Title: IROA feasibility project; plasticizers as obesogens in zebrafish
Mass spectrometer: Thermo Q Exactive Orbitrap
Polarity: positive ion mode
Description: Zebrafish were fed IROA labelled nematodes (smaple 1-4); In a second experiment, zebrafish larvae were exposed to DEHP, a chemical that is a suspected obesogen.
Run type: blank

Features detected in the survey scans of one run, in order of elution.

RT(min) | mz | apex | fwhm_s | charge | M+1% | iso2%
11.66 | 197.625 | 1.7e4 | 3 | - | - | -
11.66 | 89.507 | 1.0e5 | 3 | - | - | -
11.66 | 165.090 | 2.3e4 | 3 | - | - | -
11.67 | 73.532 | 4.8e4 | 2 | - | - | -
11.67 | 83.517 | 4.7e4 | 1 | - | - | -
11.67 | 211.133 | 3.0e4 | 4 | - | - | -
11.67 | 100.533 | 1.7e4 | 7 | - | - | -
11.67 | 255.158 | 3.7e4 | 3 | - | - | -
11.67 | 194.106 | 3.3e4 | 3 | - | - | -
11.67 | 226.127 | 3.2e4 | 4 | - | - | -
11.67 | 185.100 | 2.1e4 | 4 | - | - | -
11.68 | 109.022 | 8.0e4 | 77 | - | - | -
11.68 | 73.532 | 5.9e4 | 4 | - | - | -
11.68 | 83.517 | 4.9e4 | 2 | - | - | -
11.68 | 369.194 | 2.6e4 | 4 | - | - | -
11.68 | 277.215 | 2.3e4 | 3 | - | - | -
11.68 | 186.221 | 2.0e4 | 3 | - | - | -
11.68 | 113.096 | 1.7e4 | 5 | - | - | -
11.69 | 90.507 | 5.6e4 | 40 | - | - | -
11.69 | 213.184 | 1.9e4 | 3 | - | - | -
11.69 | 82.022 | 1.3e5 | 8 | - | - | -
11.69 | 88.023 | 1.1e5 | 28 | - | - | -
11.69 | 90.550 | 3.7e4 | 3 | - | - | -
11.70 | 99.014 | 3.7e4 | 26 | - | - | -
11.71 | 83.517 | 4.8e4 | 2 | - | - | -
11.71 | 269.174 | 1.8e4 | 3 | - | - | -
11.72 | 183.945 | 2.2e4 | 135 | - | - | -
11.72 | 333.263 | 2.1e4 | 2 | - | - | -
11.72 | 297.241 | 1.8e4 | 5 | - | - | -
11.74 | 70.514 | 1.8e4 | 1 | - | - | -
11.74 | 102.065 | 1.7e4 | 3 | - | - | -
11.74 | 155.106 | 1.2e5 | 3 | 1 | 12 | -
11.74 | 82.022 | 1.2e5 | 6 | - | - | -
11.75 | 109.101 | 4.2e4 | 4 | - | - | -
11.75 | 221.151 | 1.7e4 | 3 | - | - | -
11.75 | 247.130 | 4.6e4 | 3 | 1 | 16 | -
11.75 | 82.518 | 1.6e4 | 10 | - | - | -
11.75 | 149.096 | 1.6e4 | 3 | - | - | -
11.76 | 70.514 | 2.4e4 | 12 | - | - | -
11.77 | 112.037 | 1.6e4 | 3 | - | - | -
